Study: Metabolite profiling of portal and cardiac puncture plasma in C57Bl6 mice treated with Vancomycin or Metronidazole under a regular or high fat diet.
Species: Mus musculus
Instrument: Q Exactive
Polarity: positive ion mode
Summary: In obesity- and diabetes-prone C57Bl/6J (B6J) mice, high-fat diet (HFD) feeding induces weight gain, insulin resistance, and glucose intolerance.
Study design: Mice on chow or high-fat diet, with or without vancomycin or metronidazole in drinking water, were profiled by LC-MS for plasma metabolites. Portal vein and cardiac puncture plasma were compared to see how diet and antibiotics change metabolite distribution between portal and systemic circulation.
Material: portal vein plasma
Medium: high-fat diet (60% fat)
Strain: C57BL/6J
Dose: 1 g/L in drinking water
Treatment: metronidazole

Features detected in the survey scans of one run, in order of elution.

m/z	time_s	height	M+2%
189.061	248	4.2e5	-
178.052	248	3.8e5	-
717.158	248	4.7e5	-
616.171	248	4.7e5	-
190.106	248	1.8e5	-
74.096	248	1.3e6	-
155.042	248	4.2e5	-
72.044	248	1.8e5	-
342.246	248	1.8e5	-
134.063	249	2.6e6	2
116.053	249	1.3e6	-
480.789	249	1.3e6	-
478.792	249	4.5e5	-
134.057	249	4.4e5	-
664.156	249	3.8e5	-
178.118	249	3.0e5	-
474.840	249	2.7e5	-
116.046	249	2.7e5	-
73.039	249	2.3e5	-
718.161	249	1.9e5	-
700.131	249	1.9e5	-
719.156	249	1.9e5	-
146.055	249	3.5e5	-
147.075	249	3.3e5	-
191.080	249	2.2e5	-
141.017	249	1.4e6	-
147.050	249	2.2e5	-
225.158	249	2.0e5	-
697.205	249	1.8e5	-
74.096	249	1.4e6	-
482.787	250	1.2e6	-
194.065	250	9.0e5	-
503.865	250	4.8e5	98
501.867	250	2.0e5	-
484.785	250	4.0e5	-
146.055	250	3.3e5	-
499.368	250	2.0e5	-
267.057	250	1.5e6	-
499.054	250	7.7e5	-
144.065	250	4.0e5	-
130.060	250	3.5e5	-
162.054	250	3.3e5	-
470.348	250	3.3e5	-
450.045	250	2.8e5	-
121.031	250	2.8e5	-
287.108	250	2.7e5	-
617.174	250	1.9e5	-
141.017	251	1.9e6	-
441.326	251	2.8e5	-
177.038	251	3.0e5	-
495.060	251	2.2e5	-
707.069	251	1.8e5	-
159.028	252	6.7e5	-
158.080	252	5.3e5	-
74.096	252	1.5e6	-
497.057	252	5.3e5	-
369.349	252	2.4e5	-
85.039	252	2.0e5	-
282.152	252	2.0e5	-
389.053	253	2.0e5	-
141.017	253	2.3e6	-
204.085	253	4.5e5	-
501.051	254	5.6e5	-
283.048	254	3.7e5	-
141.017	255	2.1e6	-
713.060	255	1.8e6	-
446.051	255	1.1e6	-
719.052	255	3.4e5	-
444.054	255	9.5e5	-
216.085	255	9.3e5	-
179.044	255	5.1e5	-
202.070	255	4.1e5	-
391.051	255	3.9e5	-
287.042	255	3.6e5	-
503.048	255	2.6e5	-
210.058	255	1.9e5	-
248.093	255	3.5e5	-
442.057	255	3.6e5	-
212.148	256	3.3e5	-
395.045	256	2.1e5	-
133.085	256	2.5e5	-
198.075	256	2.0e5	-
286.101	256	1.9e5	-
717.055	256	7.8e5	-
217.103	256	5.4e5	-
264.088	256	2.6e5	-
209.054	257	1.7e6	-
155.044	257	6.6e5	-
184.059	257	3.1e5	-
164.037	257	2.7e5	-
130.158	258	1.1e6	-
138.054	258	4.1e5	-
214.084	259	1.9e5	-
130.158	260	1.1e6	-
340.044	260	1.4e6	-
285.079	260	2.4e5	-
286.074	260	1.0e6	5
186.075	260	3.2e5	-
552.057	260	2.1e5	-
154.060	261	3.7e5	-
181.037	261	1.8e5	-
338.047	261	1.8e6	-
711.063	261	1.5e6	-
715.057	261	1.4e6	-
130.158	261	1.1e6	-
336.050	261	9.0e5	-
709.066	261	8.0e5	-
448.048	261	7.1e5	-
179.040	261	5.5e5	-
118.086	261	4.6e5	-
393.048	261	3.7e5	-
714.058	261	2.1e5	-
342.042	262	5.8e5	-
285.045	262	5.8e5	-
177.042	262	5.6e5	-
553.055	262	1.7e5	-
127.111	263	3.0e5	-
434.319	263	2.1e5	-
222.147	263	1.9e5	-
492.361	264	2.8e5	-
463.340	264	2.8e5	-
253.163	264	3.9e5	-
173.066	264	3.0e5	-
153.040	264	2.9e5	-
130.158	265	1.5e6	-
263.101	265	2.2e5	-
302.069	265	4.9e5	-
74.096	265	2.1e6	-
121.071	266	7.2e5	-
328.230	266	2.4e5	-
130.158	267	1.5e6	-
102.066	268	1.5e6	-
74.096	268	1.9e6	-
274.120	268	4.2e5	-
121.071	268	1.7e6	-
474.203	268	7.9e5	4
130.049	269	6.2e5	-
79.021	269	4.6e5	-
214.154	269	2.4e5	-
79.021	270	4.7e5	-
130.158	270	1.9e6	-
74.096	271	2.8e6	-
130.049	271	9.1e5	-
302.068	272	6.2e5	4
514.374	272	2.6e5	-
550.626	272	2.3e5	11
383.262	272	2.0e5	-
143.153	272	1.8e5	-
74.096	272	2.7e6	-
164.037	273	2.6e5	-
543.395	273	1.8e5	-
485.353	273	2.9e5	-
214.084	273	2.4e5	-
130.158	273	2.1e6	-
130.049	273	1.3e6	-
79.021	274	4.9e5	-
190.070	275	1.6e6	-
74.096	275	2.8e6	-
130.049	275	1.5e6	-
176.054	275	1.0e6	-
134.044	275	5.0e5	-
172.059	275	3.8e5	-
158.044	275	3.8e5	-
456.332	275	2.2e5	-
146.979	275	2.0e5	-
148.060	275	2.0e5	-
83.060	276	7.0e5	-
144.981	276	3.1e5	-
220.018	277	4.7e5	-
127.038	277	4.5e5	-
83.060	277	7.6e5	-
171.185	277	2.3e5	-
122.096	277	2.2e5	-
228.106	277	1.8e5	-
198.096	278	1.3e6	-
332.328	278	9.7e5	-
140.106	278	5.0e5	-
162.075	278	2.9e5	-
214.084	278	2.4e5	-
118.049	278	2.1e5	-
137.045	278	3.4e5	-
262.072	278	2.7e5	-
97.028	278	2.1e5	-
261.129	278	2.1e5	-
203.051	278	2.0e5	-
304.297	279	1.6e6	3
180.086	279	7.6e5	-
85.028	279	5.6e5	-
145.049	279	5.2e5	-
163.059	279	3.0e5	-
276.072	279	2.7e5	-
130.158	279	2.7e6	-
102.127	279	8.7e5	-
262.178	279	4.9e5	-
285.088	279	4.8e5	6
261.088	279	3.3e5	-
248.093	279	2.8e5	-
228.267	279	2.3e5	-
210.096	279	2.2e5	-
139.122	279	1.9e5	-
